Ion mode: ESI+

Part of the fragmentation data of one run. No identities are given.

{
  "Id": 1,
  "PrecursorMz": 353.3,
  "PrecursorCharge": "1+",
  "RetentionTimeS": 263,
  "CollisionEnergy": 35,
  "peaks": [[112.1, 12], [129.1, 30], [203.3, 6], [207.2, 7], [208.2, 15], [279.3, 100], [280.3, 12], [335.3, 31], [336.3, 18]]
}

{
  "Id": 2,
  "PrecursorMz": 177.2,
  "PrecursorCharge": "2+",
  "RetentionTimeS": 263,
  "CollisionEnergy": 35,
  "peaks": [[145.1, 5], [151.1, 17], [168.8, 100], [203.2, 21]]
}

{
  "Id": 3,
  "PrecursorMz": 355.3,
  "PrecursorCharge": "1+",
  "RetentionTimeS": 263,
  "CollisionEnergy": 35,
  "peaks": [[112.1, 10], [129.2, 29], [130.1, 7], [163.1, 100], [203.3, 7], [208.3, 4], [209.2, 8], [210.2, 7], [279.3, 10], [280.3, 42], [281.2, 63], [282.2, 5], [336.3, 16], [337.3, 31], [338.3, 12]]
}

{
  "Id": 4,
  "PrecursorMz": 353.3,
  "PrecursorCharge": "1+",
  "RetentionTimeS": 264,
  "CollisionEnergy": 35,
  "peaks": [[112.1, 11], [129.2, 32], [203.2, 7], [207.3, 7], [208.2, 14], [279.3, 100], [280.3, 11], [335.3, 31], [336.3, 19]]
}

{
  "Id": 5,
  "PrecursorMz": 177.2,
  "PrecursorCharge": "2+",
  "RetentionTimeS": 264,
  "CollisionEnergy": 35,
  "peaks": [[145.1, 6], [151.2, 17], [168.8, 100], [203.3, 22]]
}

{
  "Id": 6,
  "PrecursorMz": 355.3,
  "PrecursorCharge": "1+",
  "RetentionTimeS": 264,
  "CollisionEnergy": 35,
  "peaks": [[112.1, 11], [129.2, 34], [130.2, 8], [163.1, 100], [203.3, 7], [208.2, 6], [209.2, 9], [210.2, 9], [279.3, 10], [280.3, 46], [281.3, 71], [282.3, 5], [336.3, 19], [337.3, 33], [338.3, 13]]
}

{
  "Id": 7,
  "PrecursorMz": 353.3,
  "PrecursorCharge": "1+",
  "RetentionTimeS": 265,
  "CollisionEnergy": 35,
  "peaks": [[112.1, 11], [129.1, 29], [203.3, 6], [207.2, 7], [208.2, 15], [279.3, 100], [280.2, 7], [335.3, 30], [336.3, 17]]
}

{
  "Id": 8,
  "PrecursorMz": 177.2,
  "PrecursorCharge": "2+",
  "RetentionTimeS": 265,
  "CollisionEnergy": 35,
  "peaks": [[145.1, 7], [151.1, 19], [168.7, 100], [203.2, 24]]
}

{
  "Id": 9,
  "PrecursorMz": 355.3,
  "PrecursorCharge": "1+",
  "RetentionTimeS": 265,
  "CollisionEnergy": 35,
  "peaks": [[112.1, 12], [113.2, 3], [129.1, 38], [130.2, 10], [163.1, 100], [203.2, 8], [208.2, 6], [209.2, 11], [210.2, 11], [279.2, 10], [280.2, 52], [281.2, 81], [282.3, 7], [336.3, 21], [337.3, 39], [338.3, 18]]
}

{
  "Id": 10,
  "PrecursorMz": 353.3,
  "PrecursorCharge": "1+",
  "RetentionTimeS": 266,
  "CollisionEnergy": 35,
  "peaks": [[112.1, 11], [129.2, 29], [203.2, 7], [207.2, 8], [208.2, 16], [279.3, 100], [280.3, 10], [335.3, 31], [336.3, 18]]
}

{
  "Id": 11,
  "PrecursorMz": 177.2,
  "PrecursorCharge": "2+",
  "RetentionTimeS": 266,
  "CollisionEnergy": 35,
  "peaks": [[145.1, 7], [151.1, 16], [168.8, 100], [203.2, 21]]
}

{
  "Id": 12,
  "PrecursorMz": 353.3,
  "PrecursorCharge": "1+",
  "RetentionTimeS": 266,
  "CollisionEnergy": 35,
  "peaks": [[112.2, 11], [113.1, 4], [129.1, 37], [130.1, 9], [163.0, 100], [203.2, 8], [208.2, 7], [209.2, 11], [210.2, 9], [279.3, 12], [280.2, 54], [281.2, 81], [282.3, 5], [336.3, 21], [337.3, 38], [338.3, 16]]
}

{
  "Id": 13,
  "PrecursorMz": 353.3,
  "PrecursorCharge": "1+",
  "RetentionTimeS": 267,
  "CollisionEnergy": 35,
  "peaks": [[112.1, 11], [129.1, 32], [203.3, 6], [207.2, 6], [208.2, 16], [279.2, 100], [280.2, 10], [335.3, 31], [336.3, 19]]
}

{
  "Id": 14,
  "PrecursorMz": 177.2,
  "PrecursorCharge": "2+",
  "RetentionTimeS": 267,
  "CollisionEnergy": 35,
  "peaks": [[145.1, 7], [151.1, 17], [168.8, 100], [203.2, 22]]
}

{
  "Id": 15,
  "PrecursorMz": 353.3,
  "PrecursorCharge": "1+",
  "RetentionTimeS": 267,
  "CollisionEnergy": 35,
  "peaks": [[112.1, 15], [113.2, 3], [129.2, 42], [130.2, 12], [163.1, 100], [203.3, 10], [208.2, 7], [209.2, 12], [210.2, 12], [279.3, 15], [280.3, 66], [281.3, 92], [282.2, 7], [336.3, 24], [337.4, 48], [338.3, 19]]
}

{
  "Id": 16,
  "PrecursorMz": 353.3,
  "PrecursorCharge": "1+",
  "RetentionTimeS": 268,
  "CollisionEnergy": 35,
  "peaks": [[112.1, 10], [129.1, 32], [203.2, 5], [207.2, 7], [208.2, 16], [279.3, 100], [280.2, 9], [335.3, 29], [336.3, 17]]
}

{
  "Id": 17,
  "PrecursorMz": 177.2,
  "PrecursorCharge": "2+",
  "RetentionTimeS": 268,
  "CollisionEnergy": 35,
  "peaks": [[145.1, 6], [151.2, 18], [168.7, 100], [203.2, 22]]
}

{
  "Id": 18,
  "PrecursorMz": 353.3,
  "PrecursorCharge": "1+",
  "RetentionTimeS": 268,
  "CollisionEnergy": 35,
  "peaks": [[112.1, 17], [113.1, 3], [129.1, 50], [130.2, 13], [163.0, 92], [203.3, 11], [204.3, 3], [208.2, 8], [209.2, 13], [210.2, 14], [279.3, 16], [280.3, 69], [281.3, 100], [282.3, 6], [336.3, 29], [337.3, 51], [338.3, 20]]
}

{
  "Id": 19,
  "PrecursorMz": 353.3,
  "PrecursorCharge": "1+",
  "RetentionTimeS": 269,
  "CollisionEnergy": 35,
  "peaks": [[112.1, 11], [129.2, 34], [203.3, 7], [207.2, 7], [208.2, 14], [279.3, 100], [280.2, 7], [335.4, 32], [336.3, 19]]
}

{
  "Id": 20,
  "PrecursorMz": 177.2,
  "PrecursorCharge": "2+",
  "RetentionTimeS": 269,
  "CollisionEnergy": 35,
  "peaks": [[145.0, 6], [151.1, 17], [168.7, 100], [203.2, 21]]
}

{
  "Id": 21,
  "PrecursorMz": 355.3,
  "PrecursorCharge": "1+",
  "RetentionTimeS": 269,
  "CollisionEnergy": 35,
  "peaks": [[112.2, 14], [113.2, 3], [129.1, 44], [130.2, 12], [163.0, 100], [203.2, 11], [208.2, 7], [209.2, 14], [210.2, 14], [279.3, 15], [280.3, 67], [281.3, 98], [282.2, 8], [336.3, 29], [337.3, 48], [338.3, 18]]
}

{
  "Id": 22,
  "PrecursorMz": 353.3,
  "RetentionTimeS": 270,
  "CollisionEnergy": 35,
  "peaks": [[112.1, 12], [129.2, 29], [203.3, 5], [207.2, 7], [208.2, 16], [279.2, 100], [280.2, 7], [335.3, 28], [336.3, 18]]
}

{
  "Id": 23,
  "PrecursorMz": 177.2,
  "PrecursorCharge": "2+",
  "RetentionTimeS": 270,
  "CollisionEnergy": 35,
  "peaks": [[145.0, 6], [151.2, 17], [168.7, 100], [203.2, 21]]
}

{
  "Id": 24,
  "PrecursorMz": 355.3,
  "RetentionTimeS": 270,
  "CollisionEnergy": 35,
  "peaks": [[112.1, 17], [113.2, 5], [129.1, 51], [130.2, 12], [163.1, 92], [203.2, 11], [204.3, 3], [208.3, 8], [209.2, 15], [210.2, 12], [279.3, 16], [280.3, 72], [281.3, 100], [282.2, 8], [336.3, 32], [337.3, 48], [338.3, 19]]
}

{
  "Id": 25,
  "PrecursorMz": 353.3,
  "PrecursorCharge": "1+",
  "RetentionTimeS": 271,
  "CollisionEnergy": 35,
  "peaks": [[112.1, 11], [129.1, 32], [203.3, 6], [207.3, 7], [208.2, 15], [279.2, 100], [280.3, 11], [335.4, 32], [336.3, 21]]
}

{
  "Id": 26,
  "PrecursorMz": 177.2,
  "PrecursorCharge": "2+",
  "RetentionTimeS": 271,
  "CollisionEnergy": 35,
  "peaks": [[145.1, 5], [151.2, 17], [168.7, 100], [203.3, 22]]
}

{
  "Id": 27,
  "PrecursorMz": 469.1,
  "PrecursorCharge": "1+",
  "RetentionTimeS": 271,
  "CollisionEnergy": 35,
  "peaks": [[229.1, 3], [307.2, 5], [317.1, 100], [318.1, 10], [337.1, 11], [437.0, 10], [451.2, 3]]
}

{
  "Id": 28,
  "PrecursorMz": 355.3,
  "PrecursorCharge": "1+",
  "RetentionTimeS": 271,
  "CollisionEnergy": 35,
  "peaks": [[112.1, 17], [113.2, 4], [129.1, 52], [130.2, 12], [163.1, 94], [203.3, 10], [204.3, 4], [208.2, 9], [209.2, 14], [210.2, 12], [279.3, 15], [280.3, 74], [281.3, 100], [282.3, 6], [336.3, 31], [337.3, 53], [338.3, 20]]
}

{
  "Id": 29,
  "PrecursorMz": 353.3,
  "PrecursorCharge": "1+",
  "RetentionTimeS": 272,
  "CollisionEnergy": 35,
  "peaks": [[112.1, 10], [129.1, 27], [203.2, 6], [207.2, 7], [208.2, 15], [279.2, 100], [280.2, 9], [335.3, 32], [336.3, 19]]
}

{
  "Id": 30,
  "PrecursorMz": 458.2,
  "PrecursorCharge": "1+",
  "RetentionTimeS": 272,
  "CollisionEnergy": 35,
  "peaks": [[278.1, 50], [295.2, 4], [296.1, 100], [297.1, 4], [338.1, 22], [361.2, 4], [396.3, 5], [398.2, 6], [411.2, 3], [439.2, 11], [440.1, 16]]
}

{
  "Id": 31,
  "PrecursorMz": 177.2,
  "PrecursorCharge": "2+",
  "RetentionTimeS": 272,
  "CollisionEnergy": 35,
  "peaks": [[145.1, 5], [151.2, 17], [168.7, 100], [203.2, 22]]
}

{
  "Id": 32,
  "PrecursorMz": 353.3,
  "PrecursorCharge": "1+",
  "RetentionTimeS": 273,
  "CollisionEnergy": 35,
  "peaks": [[112.1, 10], [129.2, 32], [203.3, 6], [207.3, 7], [208.2, 14], [279.2, 100], [280.3, 8], [335.4, 32], [336.3, 17]]
}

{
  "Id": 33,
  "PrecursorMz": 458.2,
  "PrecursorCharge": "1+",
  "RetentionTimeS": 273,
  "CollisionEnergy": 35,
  "peaks": [[278.1, 57], [279.1, 4], [295.2, 4], [296.1, 100], [297.2, 6], [338.1, 24], [398.1, 7], [439.1, 9], [440.1, 16]]
}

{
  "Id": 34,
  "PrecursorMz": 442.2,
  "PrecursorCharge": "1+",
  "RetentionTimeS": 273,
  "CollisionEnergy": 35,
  "peaks": [[262.1, 100], [263.2, 9], [280.2, 32], [281.2, 4], [322.2, 3], [345.2, 7]]
}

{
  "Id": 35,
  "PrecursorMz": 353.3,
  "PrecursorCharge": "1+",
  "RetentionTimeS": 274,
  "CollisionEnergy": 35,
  "peaks": [[112.1, 11], [129.1, 33], [203.2, 6], [207.2, 8], [208.2, 15], [279.3, 100], [280.2, 5], [335.3, 32], [336.3, 19]]
}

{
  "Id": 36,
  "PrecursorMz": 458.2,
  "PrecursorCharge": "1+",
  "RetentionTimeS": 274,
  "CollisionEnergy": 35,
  "peaks": [[278.1, 59], [279.1, 5], [295.0, 4], [296.1, 100], [297.2, 6], [338.1, 35], [361.1, 4], [398.0, 6], [439.1, 9], [440.1, 10]]
}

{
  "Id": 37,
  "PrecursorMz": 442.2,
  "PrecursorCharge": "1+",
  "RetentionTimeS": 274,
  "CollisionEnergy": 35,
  "peaks": [[262.2, 100], [263.1, 10], [280.1, 32], [281.1, 3], [322.2, 3], [345.2, 7]]
}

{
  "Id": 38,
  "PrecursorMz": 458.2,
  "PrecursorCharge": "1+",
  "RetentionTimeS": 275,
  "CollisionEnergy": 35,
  "peaks": [[278.1, 65], [279.1, 4], [295.2, 4], [296.1, 100], [297.1, 7], [338.1, 31], [361.1, 3], [398.1, 5], [439.1, 6], [440.1, 8]]
}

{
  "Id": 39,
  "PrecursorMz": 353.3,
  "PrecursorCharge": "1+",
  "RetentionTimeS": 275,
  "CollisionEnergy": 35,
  "peaks": [[112.1, 12], [129.1, 33], [203.3, 6], [207.2, 8], [208.2, 15], [279.3, 100], [280.3, 9], [335.3, 34], [336.3, 19]]
}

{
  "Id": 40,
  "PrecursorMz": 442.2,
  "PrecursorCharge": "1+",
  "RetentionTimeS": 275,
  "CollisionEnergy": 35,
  "peaks": [[262.2, 100], [263.1, 9], [280.1, 34], [281.1, 4], [322.2, 4], [345.1, 6]]
}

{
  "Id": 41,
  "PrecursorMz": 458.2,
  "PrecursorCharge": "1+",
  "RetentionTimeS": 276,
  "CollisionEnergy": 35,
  "peaks": [[278.1, 54], [296.1, 100], [297.1, 5], [338.1, 25], [361.1, 3], [398.1, 4], [439.1, 5], [440.1, 8]]
}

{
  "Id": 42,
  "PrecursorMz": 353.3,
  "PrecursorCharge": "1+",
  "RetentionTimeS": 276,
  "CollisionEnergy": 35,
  "peaks": [[112.1, 11], [129.1, 30], [203.2, 6], [207.2, 8], [208.2, 14], [279.2, 100], [280.2, 9], [335.3, 33], [336.3, 18]]
}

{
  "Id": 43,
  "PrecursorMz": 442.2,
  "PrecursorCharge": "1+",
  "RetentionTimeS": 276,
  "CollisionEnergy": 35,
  "peaks": [[262.2, 100], [263.1, 10], [280.1, 33], [281.1, 4], [322.2, 3], [345.1, 7]]
}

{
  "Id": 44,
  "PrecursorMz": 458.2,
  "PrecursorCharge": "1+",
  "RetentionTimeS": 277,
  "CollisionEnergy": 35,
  "peaks": [[278.2, 58], [279.1, 3], [295.2, 4], [296.1, 100], [297.2, 5], [338.1, 24], [361.1, 3], [398.2, 4], [439.2, 8], [440.3, 7]]
}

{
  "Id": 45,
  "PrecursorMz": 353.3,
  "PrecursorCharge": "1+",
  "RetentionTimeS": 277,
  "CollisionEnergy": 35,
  "peaks": [[112.1, 10], [129.1, 32], [203.2, 5], [207.2, 8], [208.2, 15], [279.2, 100], [280.2, 13], [335.3, 32], [336.3, 21]]
}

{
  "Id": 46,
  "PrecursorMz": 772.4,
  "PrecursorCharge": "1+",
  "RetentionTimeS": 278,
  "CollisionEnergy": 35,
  "peaks": [[592.4, 22], [754.5, 100], [755.4, 15]]
}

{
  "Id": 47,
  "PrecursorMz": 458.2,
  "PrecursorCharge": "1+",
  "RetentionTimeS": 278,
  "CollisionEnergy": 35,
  "peaks": [[278.1, 50], [279.2, 4], [295.4, 8], [296.1, 100], [297.1, 8], [338.1, 24], [398.2, 5], [439.1, 10], [440.2, 7]]
}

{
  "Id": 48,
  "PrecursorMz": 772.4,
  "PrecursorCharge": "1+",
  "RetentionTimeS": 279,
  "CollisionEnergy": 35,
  "peaks": [[592.4, 23], [754.5, 100], [755.4, 19]]
}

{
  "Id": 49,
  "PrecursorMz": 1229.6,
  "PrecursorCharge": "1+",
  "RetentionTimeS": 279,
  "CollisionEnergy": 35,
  "peaks": [[430.3, 4], [592.4, 16], [593.4, 5], [610.4, 3], [754.5, 13], [755.5, 4], [772.5, 3], [1048.6, 30], [1049.6, 20], [1066.6, 4], [1210.7, 100], [1211.6, 63], [1212.6, 10]]
}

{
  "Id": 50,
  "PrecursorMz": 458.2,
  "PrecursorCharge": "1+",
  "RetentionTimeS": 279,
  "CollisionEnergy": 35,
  "peaks": [[278.1, 42], [295.3, 3], [296.1, 100], [297.1, 3], [338.1, 18], [439.1, 10], [440.2, 9]]
}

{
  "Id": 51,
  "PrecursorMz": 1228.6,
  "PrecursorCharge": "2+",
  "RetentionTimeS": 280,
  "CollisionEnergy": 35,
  "peaks": [[430.3, 3], [592.4, 15], [754.5, 11], [1048.6, 36], [1049.6, 3], [1066.6, 3], [1210.7, 100], [1211.6, 30]]
}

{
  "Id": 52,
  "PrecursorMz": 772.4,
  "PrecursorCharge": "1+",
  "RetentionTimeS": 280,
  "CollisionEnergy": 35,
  "peaks": [[592.4, 23], [754.5, 100], [755.5, 14]]
}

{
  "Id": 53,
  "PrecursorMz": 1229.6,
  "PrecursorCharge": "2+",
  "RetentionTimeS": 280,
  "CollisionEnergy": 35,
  "peaks": [[430.3, 4], [592.4, 17], [593.4, 6], [754.5, 12], [755.5, 4], [772.5, 3], [1048.6, 34], [1049.6, 20], [1066.6, 3], [1210.7, 100], [1211.6, 62], [1212.6, 10]]
}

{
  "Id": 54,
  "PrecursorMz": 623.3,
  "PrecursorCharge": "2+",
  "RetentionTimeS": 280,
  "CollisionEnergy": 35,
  "peaks": [[295.0, 12], [325.0, 8], [610.4, 31], [772.5, 100], [773.4, 14]]
}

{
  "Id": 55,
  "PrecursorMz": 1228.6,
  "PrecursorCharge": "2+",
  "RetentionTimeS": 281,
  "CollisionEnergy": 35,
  "peaks": [[430.3, 3], [592.4, 15], [754.5, 11], [1048.7, 35], [1049.6, 6], [1066.7, 3], [1210.7, 100], [1211.6, 31]]
}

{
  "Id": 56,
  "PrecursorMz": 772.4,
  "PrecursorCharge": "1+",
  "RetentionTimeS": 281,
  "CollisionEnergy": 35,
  "peaks": [[592.4, 23], [754.5, 100], [755.5, 19]]
}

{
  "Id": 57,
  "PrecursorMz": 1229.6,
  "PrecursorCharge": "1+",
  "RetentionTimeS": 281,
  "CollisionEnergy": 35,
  "peaks": [[430.3, 4], [592.4, 17], [593.4, 5], [610.4, 3], [754.5, 12], [755.5, 5], [772.5, 4], [1048.6, 33], [1049.6, 20], [1066.6, 3], [1210.7, 100], [1211.6, 63], [1212.6, 8]]
}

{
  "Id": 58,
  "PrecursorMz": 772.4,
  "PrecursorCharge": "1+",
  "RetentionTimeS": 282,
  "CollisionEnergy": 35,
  "peaks": [[592.4, 23], [754.5, 100], [755.5, 12]]
}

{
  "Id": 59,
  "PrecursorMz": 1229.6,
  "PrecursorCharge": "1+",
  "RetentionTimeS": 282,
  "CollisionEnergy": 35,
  "peaks": [[430.3, 5], [592.4, 16], [593.4, 5], [754.5, 13], [755.5, 4], [772.5, 4], [1048.6, 34], [1049.6, 20], [1066.6, 4], [1210.7, 100], [1211.6, 62], [1212.6, 10]]
}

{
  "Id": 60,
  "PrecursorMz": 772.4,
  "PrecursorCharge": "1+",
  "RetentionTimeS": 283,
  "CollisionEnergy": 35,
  "peaks": [[592.5, 23], [754.5, 100], [755.4, 13]]
}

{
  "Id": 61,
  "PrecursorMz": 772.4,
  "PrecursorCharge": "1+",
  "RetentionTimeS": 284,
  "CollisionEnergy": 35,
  "peaks": [[592.4, 23], [754.5, 100], [755.4, 11]]
}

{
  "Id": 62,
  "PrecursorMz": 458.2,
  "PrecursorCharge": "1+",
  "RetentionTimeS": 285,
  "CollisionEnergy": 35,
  "peaks": [[278.1, 29], [296.0, 100], [297.1, 5], [338.1, 15], [361.2, 5], [397.2, 4], [398.1, 4], [411.0, 6], [414.3, 5], [415.2, 7], [439.2, 20], [440.2, 12]]
}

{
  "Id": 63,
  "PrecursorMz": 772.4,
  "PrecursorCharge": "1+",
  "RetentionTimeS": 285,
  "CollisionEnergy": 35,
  "peaks": [[592.4, 23], [754.4, 100], [755.4, 13]]
}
